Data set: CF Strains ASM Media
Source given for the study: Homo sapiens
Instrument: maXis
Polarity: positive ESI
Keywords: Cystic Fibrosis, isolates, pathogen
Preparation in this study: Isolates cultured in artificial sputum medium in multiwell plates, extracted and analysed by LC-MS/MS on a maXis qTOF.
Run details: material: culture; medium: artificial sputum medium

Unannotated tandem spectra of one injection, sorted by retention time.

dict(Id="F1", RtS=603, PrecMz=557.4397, peaks=[
    (97.0224, 0.081),
    (133.0858, 0.144),
    (149.0127, 0.101),
    (160.0367, 0.095),
    (188.9949, 0.106),
    (205.1204, 0.087),
    (221.7964, 0.099),
    (259.1471, 0.101),
    (274.2769, 0.113),
    (296.3289, 0.092),
    (301.8016, 0.090),
    (303.1465, 0.078),
    (351.1488, 0.078),
    (353.1333, 0.078),
    (382.4589, 0.088),
    (413.0752, 0.085),
    (441.3344, 0.095),
    (513.3061, 0.087),
    (514.3650, 0.092),
    (549.2778, 0.088),
    (554.5549, 0.081),
    (557.4401, 1.000)
])

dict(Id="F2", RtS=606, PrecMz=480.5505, peaks=[
    (158.0185, 0.105),
    (176.0627, 0.101),
    (199.1766, 0.113),
    (199.2271, 0.088),
    (224.0219, 0.101),
    (235.1289, 0.083),
    (241.9753, 0.086),
    (255.2320, 0.094),
    (256.2651, 0.086),
    (257.2972, 0.135),
    (294.2073, 0.154),
    (295.9727, 0.105),
    (316.1611, 0.167),
    (318.1507, 0.113),
    (332.9046, 0.101),
    (392.6955, 0.096),
    (422.3372, 0.088),
    (441.3020, 0.278),
    (444.3916, 0.092),
    (459.2984, 0.133),
    (464.5191, 0.199),
    (480.5442, 1.000)
])

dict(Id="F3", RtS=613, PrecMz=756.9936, peaks=[
    (87.0428, 0.536),
    (90.9792, 0.203),
    (99.0873, 0.174),
    (115.0778, 0.150),
    (117.0897, 0.240),
    (177.1435, 0.148),
    (197.1175, 0.161),
    (200.1221, 0.386),
    (203.1282, 1.000),
    (206.1381, 0.264),
    (229.1433, 0.602),
    (258.1659, 0.153),
    (261.1701, 0.490),
    (302.2093, 0.190),
    (319.2123, 0.166),
    (331.9991, 0.170),
    (374.2426, 0.187),
    (376.2527, 0.157),
    (661.5943, 0.166),
    (754.0101, 0.150),
    (754.5221, 0.246),
    (756.9961, 0.593)
])

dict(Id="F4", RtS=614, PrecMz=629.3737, peaks=[
    (87.0391, 0.104),
    (113.1009, 0.108),
    (118.0868, 0.140),
    (121.9412, 0.084),
    (180.8720, 0.145),
    (181.0779, 0.093),
    (190.9044, 0.123),
    (209.0133, 0.102),
    (215.1648, 0.130),
    (286.8452, 0.104),
    (326.2720, 0.097),
    (327.3285, 0.093),
    (329.2049, 0.125),
    (394.8575, 0.082),
    (418.7137, 0.097),
    (459.0816, 0.091),
    (479.3308, 0.091),
    (491.6998, 0.084),
    (517.1816, 0.110),
    (531.5333, 0.089),
    (626.4811, 0.086),
    (629.3738, 1.000)
])

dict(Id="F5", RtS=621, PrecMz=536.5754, peaks=[
    (253.0369, 0.062),
    (281.2915, 0.122),
    (282.2782, 0.449),
    (283.2857, 0.064),
    (284.2964, 0.225),
    (284.3286, 0.080),
    (299.3062, 0.129),
    (307.1078, 0.110),
    (308.1070, 0.181),
    (309.1050, 0.146),
    (363.1715, 0.319),
    (364.1740, 0.176),
    (365.1722, 0.143),
    (419.2386, 0.084),
    (441.2154, 0.153),
    (442.2228, 0.140),
    (483.2724, 0.085),
    (497.2794, 0.647),
    (498.2829, 0.116),
    (499.2736, 0.143),
    (534.5650, 0.084),
    (536.5732, 1.000)
])

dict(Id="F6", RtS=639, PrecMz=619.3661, peaks=[
    (181.9507, 0.253),
    (207.0976, 0.215),
    (282.3144, 0.240),
    (290.9091, 0.227),
    (310.3104, 0.245),
    (345.7565, 0.227),
    (351.9549, 0.232),
    (412.1496, 0.296),
    (459.2513, 0.240),
    (475.9762, 0.249),
    (478.0732, 0.215),
    (540.0048, 0.425),
    (558.0121, 0.378),
    (559.5222, 0.554),
    (560.5308, 0.296),
    (571.5383, 0.223),
    (573.3698, 0.249),
    (574.3599, 0.446),
    (579.3586, 0.215),
    (616.5765, 0.416),
    (617.6107, 0.279),
    (619.3663, 1.000)
])

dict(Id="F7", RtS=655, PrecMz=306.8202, peaks=[
    (80.9460, 0.112),
    (140.9046, 0.078),
    (144.0246, 0.070),
    (169.9888, 0.157),
    (182.9120, 0.052),
    (191.1844, 0.120),
    (194.9657, 0.081),
    (223.1005, 0.093),
    (229.0842, 0.087),
    (235.9038, 0.107),
    (240.9930, 0.060),
    (256.1505, 0.097),
    (271.0924, 0.089),
    (291.0991, 0.076),
    (293.1717, 0.097),
    (305.1575, 1.000),
    (305.2100, 0.081),
    (305.3060, 0.099)
])

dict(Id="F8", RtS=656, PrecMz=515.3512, peaks=[
    (107.9682, 0.118),
    (123.0432, 0.131),
    (135.0002, 0.118),
    (158.9693, 0.107),
    (180.8904, 0.111),
    (218.9188, 0.100),
    (222.0979, 0.138),
    (223.0083, 0.102),
    (257.0738, 0.125),
    (283.2637, 0.147),
    (283.7959, 0.104),
    (295.8254, 0.129),
    (300.8037, 0.107),
    (336.8036, 0.122),
    (337.8223, 0.143),
    (355.8196, 0.177),
    (389.0952, 0.109),
    (390.2488, 0.111),
    (408.7787, 0.102),
    (411.2702, 0.270),
    (469.3226, 0.102),
    (515.3575, 1.000)
])

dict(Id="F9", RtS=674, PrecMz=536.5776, peaks=[
    (82.9435, 0.132),
    (106.0847, 0.173),
    (132.9848, 0.130),
    (146.0764, 0.130),
    (200.1739, 0.122),
    (206.0779, 0.122),
    (267.2801, 0.110),
    (268.3015, 0.366),
    (270.2456, 0.104),
    (281.2976, 0.173),
    (282.2807, 0.628),
    (283.2801, 0.356),
    (283.3210, 0.156),
    (284.2954, 0.252),
    (285.2985, 0.126),
    (296.3253, 0.177),
    (299.3067, 0.205),
    (319.7840, 0.108),
    (369.1031, 0.104),
    (483.2861, 0.116),
    (534.5768, 0.110),
    (536.5778, 1.000)
])

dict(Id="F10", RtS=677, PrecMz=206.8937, peaks=[
    (80.9443, 0.091),
    (97.0694, 0.051),
    (107.0625, 0.146),
    (109.0388, 0.120),
    (117.0706, 0.114),
    (119.0825, 0.123),
    (120.8767, 0.070),
    (121.0734, 0.112),
    (122.0707, 0.085),
    (123.0787, 0.120),
    (124.0863, 0.307),
    (124.9359, 0.095),
    (125.0915, 0.156),
    (148.0798, 0.152),
    (150.0658, 1.000),
    (151.0603, 0.108),
    (166.0944, 0.093)
])

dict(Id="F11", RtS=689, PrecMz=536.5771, peaks=[
    (98.9565, 0.173),
    (136.0091, 0.128),
    (143.1051, 0.143),
    (147.0642, 0.244),
    (149.0440, 0.336),
    (167.0523, 0.162),
    (218.9159, 0.134),
    (254.2776, 0.147),
    (268.3044, 0.136),
    (268.3337, 0.147),
    (274.8757, 0.178),
    (281.0523, 0.392),
    (281.2940, 0.141),
    (282.0536, 0.227),
    (282.2787, 0.656),
    (282.3228, 0.147),
    (284.2938, 0.180),
    (299.0630, 0.314),
    (300.0611, 0.210),
    (301.0583, 0.145),
    (359.0232, 0.195),
    (536.5798, 1.000)
])

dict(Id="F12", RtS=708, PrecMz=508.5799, peaks=[
    (97.1046, 0.090),
    (135.0066, 0.096),
    (156.9832, 0.117),
    (158.9996, 0.103),
    (184.9827, 0.101),
    (238.2453, 0.095),
    (255.2829, 0.085),
    (256.2659, 0.147),
    (305.8065, 0.093),
    (333.2058, 0.117),
    (372.1608, 0.093),
    (381.3191, 0.099),
    (382.3846, 0.085),
    (406.7802, 0.091),
    (421.1332, 0.085),
    (459.2731, 0.087),
    (464.5236, 0.093),
    (469.3817, 0.085),
    (506.2859, 0.125),
    (506.5168, 0.091),
    (506.5656, 0.153),
    (508.5801, 1.000)
])

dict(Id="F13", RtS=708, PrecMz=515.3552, peaks=[
    (97.1006, 0.168),
    (135.0019, 0.372),
    (175.0278, 0.172),
    (228.2367, 0.259),
    (242.9784, 0.197),
    (255.1432, 0.197),
    (256.2607, 0.262),
    (283.2597, 0.175),
    (283.3075, 0.262),
    (284.2753, 0.168),
    (303.3019, 0.181),
    (354.8271, 0.178),
    (377.1665, 0.175),
    (384.9817, 0.165),
    (428.9854, 0.162),
    (433.2490, 0.201),
    (469.3439, 0.165),
    (477.3177, 0.155),
    (489.4102, 0.172),
    (513.4982, 0.307),
    (513.5667, 0.184),
    (515.3569, 1.000)
])

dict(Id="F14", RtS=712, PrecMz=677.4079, peaks=[
    (125.1003, 0.123),
    (216.9236, 0.326),
    (218.9190, 0.114),
    (221.1925, 0.152),
    (247.1668, 0.138),
    (282.2745, 0.106),
    (282.8893, 0.104),
    (309.9115, 0.123),
    (322.9589, 0.130),
    (344.7669, 0.109),
    (396.4071, 0.109),
    (424.3987, 0.130),
    (440.2111, 0.176),
    (441.8392, 0.135),
    (507.1360, 0.188),
    (541.0341, 0.116),
    (551.3211, 0.164),
    (605.3032, 0.104),
    (610.3608, 0.118),
    (640.4188, 0.130),
    (673.4259, 0.104),
    (677.4060, 1.000)
])

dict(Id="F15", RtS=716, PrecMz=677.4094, peaks=[
    (117.0803, 0.135),
    (124.0511, 0.110),
    (133.0698, 0.129),
    (134.0208, 0.154),
    (174.9991, 0.092),
    (175.0360, 0.096),
    (229.1419, 0.094),
    (233.0583, 0.094),
    (268.8166, 0.106),
    (312.8305, 0.137),
    (313.9742, 0.115),
    (324.8879, 0.094),
    (340.8846, 0.137),
    (344.0261, 0.119),
    (346.0348, 0.098),
    (459.3165, 0.127),
    (474.2963, 0.129),
    (631.4008, 0.135),
    (659.5867, 0.092),
    (664.0204, 0.108),
    (675.4297, 0.096),
    (677.4072, 1.000)
])

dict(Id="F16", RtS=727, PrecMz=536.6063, peaks=[
    (95.0856, 0.165),
    (107.9678, 0.163),
    (118.9673, 0.147),
    (270.0359, 0.152),
    (281.2953, 0.370),
    (282.2808, 0.243),
    (282.3089, 0.191),
    (284.2808, 0.266),
    (285.1467, 0.165),
    (286.9993, 0.217),
    (299.3021, 0.214),
    (299.3297, 0.163),
    (300.3130, 0.152),
    (310.3100, 0.158),
    (313.0368, 0.152),
    (336.8399, 0.173),
    (451.7839, 0.147),
    (471.7912, 0.158),
    (482.5380, 0.289),
    (518.5237, 0.178),
    (534.5150, 0.150),
    (536.6072, 1.000)
])

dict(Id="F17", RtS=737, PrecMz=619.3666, peaks=[
    (135.0005, 0.129),
    (162.0471, 0.158),
    (172.9251, 0.148),
    (205.0406, 0.136),
    (208.8927, 0.163),
    (216.9216, 0.232),
    (222.9761, 0.151),
    (260.1624, 0.110),
    (261.1348, 0.115),
    (278.9981, 0.117),
    (290.9266, 0.110),
    (412.9377, 0.124),
    (412.9983, 0.124),
    (473.2791, 0.108),
    (540.0059, 0.175),
    (574.3658, 0.182),
    (578.9771, 0.127),
    (603.4225, 0.112),
    (616.5833, 0.208),
    (617.4815, 0.122),
    (617.5739, 0.144),
    (619.3653, 1.000)
])

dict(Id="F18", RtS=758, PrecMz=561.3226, peaks=[
    (90.9788, 0.131),
    (115.0880, 0.143),
    (127.0776, 0.185),
    (135.0047, 0.179),
    (148.0044, 0.140),
    (164.0365, 0.137),
    (206.8940, 0.140),
    (226.9466, 0.134),
    (237.1108, 0.155),
    (282.2752, 0.299),
    (286.9823, 0.158),
    (310.3103, 0.254),
    (330.8361, 0.140),
    (352.6502, 0.164),
    (369.1402, 0.158),
    (471.3205, 0.149),
    (515.3107, 0.206),
    (519.3929, 0.149),
    (559.1120, 0.152),
    (559.3785, 0.639),
    (559.5125, 0.663),
    (561.3224, 1.000)
])

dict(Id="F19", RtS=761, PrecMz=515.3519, peaks=[
    (135.0027, 0.163),
    (148.0362, 0.128),
    (162.0495, 0.123),
    (213.0083, 0.128),
    (256.2628, 0.301),
    (257.2632, 0.144),
    (278.3375, 0.128),
    (283.2641, 0.152),
    (284.2657, 0.139),
    (284.9695, 0.157),
    (310.8397, 0.133),
    (312.7970, 0.149),
    (318.7929, 0.128),
    (359.1011, 0.128),
    (364.7850, 0.184),
    (408.8085, 0.133),
    (426.8020, 0.229),
    (457.3539, 0.139),
    (486.3148, 0.152),
    (513.4195, 0.155),
    (513.5262, 0.165),
    (515.3519, 1.000)
])

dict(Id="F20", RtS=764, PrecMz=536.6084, peaks=[
    (109.1015, 0.312),
    (132.9870, 0.306),
    (176.0623, 0.358),
    (183.9736, 0.306),
    (242.2670, 0.335),
    (242.8584, 0.376),
    (254.2881, 0.318),
    (256.2691, 0.324),
    (257.2675, 0.330),
    (265.3055, 0.341),
    (282.2802, 1.000),
    (283.2772, 0.433),
    (284.2897, 0.341),
    (284.3154, 0.387),
    (311.3141, 0.330),
    (316.8025, 0.405),
    (340.1552, 0.318),
    (345.1706, 0.312),
    (408.8007, 0.353),
    (456.1319, 0.387),
    (492.5524, 0.353),
    (534.5762, 0.428)
])

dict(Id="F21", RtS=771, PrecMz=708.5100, peaks=[
    (135.0117, 0.146),
    (201.0999, 0.105),
    (226.9541, 0.105),
    (242.2905, 0.107),
    (296.8142, 0.125),
    (366.6699, 0.115),
    (439.1978, 0.160),
    (439.2328, 0.134),
    (495.2657, 0.676),
    (496.2646, 0.225),
    (502.9628, 0.107),
    (534.3727, 0.113),
    (551.3276, 1.000),
    (552.3293, 0.330),
    (607.3900, 0.573),
    (607.4610, 0.117),
    (608.3896, 0.427),
    (609.4092, 0.138),
    (638.5530, 0.121),
    (663.4548, 0.769),
    (664.4646, 0.273),
    (705.4431, 0.136)
])

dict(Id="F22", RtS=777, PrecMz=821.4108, peaks=[
    (66.0970, 0.165),
    (138.0923, 0.128),
    (143.1269, 0.165),
    (157.1130, 0.149),
    (158.0995, 0.253),
    (158.1362, 0.112),
    (160.0820, 0.200),
    (161.0795, 0.116),
    (205.1034, 0.161),
    (216.8917, 0.121),
    (241.0398, 0.114),
    (253.0743, 0.123),
    (335.9187, 0.133),
    (362.9276, 0.116),
    (378.8753, 0.116),
    (428.7472, 0.119),
    (438.0333, 0.109),
    (522.2440, 0.112),
    (607.3895, 0.151),
    (685.4319, 1.000),
    (686.4446, 0.421),
    (687.4391, 0.153)
])

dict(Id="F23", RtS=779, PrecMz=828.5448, peaks=[
    (81.0678, 0.136),
    (117.0888, 0.093),
    (124.0850, 0.228),
    (125.0737, 0.086),
    (125.0919, 0.095),
    (131.0344, 0.135),
    (162.0952, 0.086),
    (165.1089, 0.228),
    (166.0972, 1.000),
    (167.0963, 0.217),
    (168.1075, 0.095),
    (184.0728, 0.117),
    (216.9180, 0.102),
    (218.9222, 0.106),
    (233.1794, 0.090),
    (430.8734, 0.122),
    (477.3919, 0.086),
    (551.3246, 0.108),
    (685.4131, 0.122),
    (701.4230, 0.101),
    (704.5643, 0.088),
    (785.7155, 0.117)
])

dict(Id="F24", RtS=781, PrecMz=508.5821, peaks=[
    (55.0362, 0.092),
    (128.1088, 0.099),
    (179.0959, 0.086),
    (213.7906, 0.088),
    (247.1263, 0.110),
    (254.2802, 0.094),
    (254.9908, 0.117),
    (256.2606, 0.175),
    (271.3250, 0.090),
    (282.2746, 0.128),
    (284.1479, 0.086),
    (285.2951, 0.086),
    (371.1643, 0.088),
    (381.3280, 0.101),
    (390.9407, 0.101),
    (408.8595, 0.094),
    (422.2312, 0.088),
    (464.5150, 0.092),
    (469.3430, 0.088),
    (506.4291, 0.099),
    (506.5488, 0.088),
    (508.5794, 1.000)
])

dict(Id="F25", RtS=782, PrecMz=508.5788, peaks=[
    (85.0990, 0.129),
    (135.0027, 0.112),
    (149.0247, 0.121),
    (191.0307, 0.134),
    (192.9642, 0.112),
    (198.0981, 0.114),
    (206.8891, 0.116),
    (216.9194, 0.125),
    (232.0818, 0.123),
    (261.7968, 0.108),
    (272.9680, 0.112),
    (283.2641, 0.116),
    (292.8010, 0.108),
    (321.6672, 0.123),
    (381.0137, 0.127),
    (383.1546, 0.119),
    (483.2643, 0.110),
    (492.5022, 0.121),
    (498.4180, 0.121),
    (506.5677, 0.116),
    (507.0333, 0.116),
    (508.5808, 1.000)
])

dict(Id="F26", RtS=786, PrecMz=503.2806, peaks=[
    (101.0677, 0.129),
    (135.0003, 0.118),
    (149.0245, 0.097),
    (149.0949, 0.129),
    (152.0218, 0.122),
    (158.9618, 0.120),
    (165.9236, 0.099),
    (172.9823, 0.127),
    (174.0480, 0.104),
    (185.8839, 0.104),
    (198.8680, 0.102),
    (219.0777, 0.125),
    (231.9695, 0.113),
    (237.0683, 0.148),
    (250.9153, 0.129),
    (321.1465, 0.109),
    (353.2334, 0.134),
    (358.2423, 0.127),
    (429.2938, 0.111),
    (457.2849, 0.344),
    (501.0125, 0.099),
    (503.2818, 1.000)
])

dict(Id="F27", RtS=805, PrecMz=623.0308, peaks=[
    (105.9894, 0.220),
    (168.0273, 0.333),
    (269.9382, 0.239),
    (274.8956, 0.271),
    (309.9498, 0.227),
    (331.0102, 0.294),
    (352.9607, 0.231),
    (372.9431, 0.361),
    (393.9884, 0.271),
    (395.9557, 0.251),
    (411.9817, 0.263),
    (414.9591, 0.235),
    (475.9945, 0.510),
    (484.8863, 0.224),
    (497.3972, 0.235),
    (507.8790, 0.259),
    (540.0068, 0.812),
    (541.0084, 0.243),
    (556.9388, 0.247),
    (558.0888, 0.224),
    (579.7223, 0.251),
    (623.0325, 1.000)
])

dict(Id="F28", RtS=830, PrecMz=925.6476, peaks=[
    (182.0527, 0.054),
    (237.1450, 0.041),
    (602.1674, 0.038),
    (618.4017, 0.054),
    (696.7969, 0.035),
    (709.0872, 0.033),
    (744.6593, 0.062),
    (744.7787, 0.035),
    (774.8248, 0.042),
    (776.8190, 0.035),
    (786.8459, 0.038),
    (790.5695, 0.040),
    (799.5937, 0.043),
    (801.7817, 0.035),
    (832.5907, 0.042),
    (916.8730, 0.033),
    (920.8922, 0.049),
    (921.1335, 0.036),
    (922.0105, 1.000),
    (923.0115, 0.288),
    (923.1497, 0.033),
    (924.0118, 0.150)
])

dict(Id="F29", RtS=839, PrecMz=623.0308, peaks=[
    (79.0048, 0.114),
    (157.0479, 0.133),
    (249.0141, 0.137),
    (281.9639, 0.129),
    (288.9326, 0.128),
    (331.9607, 0.154),
    (332.0238, 0.120),
    (351.9619, 0.139),
    (393.9771, 0.284),
    (394.0438, 0.126),
    (413.9747, 0.168),
    (415.9707, 0.198),
    (439.1065, 0.124),
    (455.9945, 0.248),
    (477.9928, 0.305),
    (494.0029, 0.129),
    (540.0052, 1.000),
    (558.0131, 0.371),
    (559.0259, 0.171),
    (561.0326, 0.122),
    (611.2991, 0.137),
    (623.0336, 0.940)
])
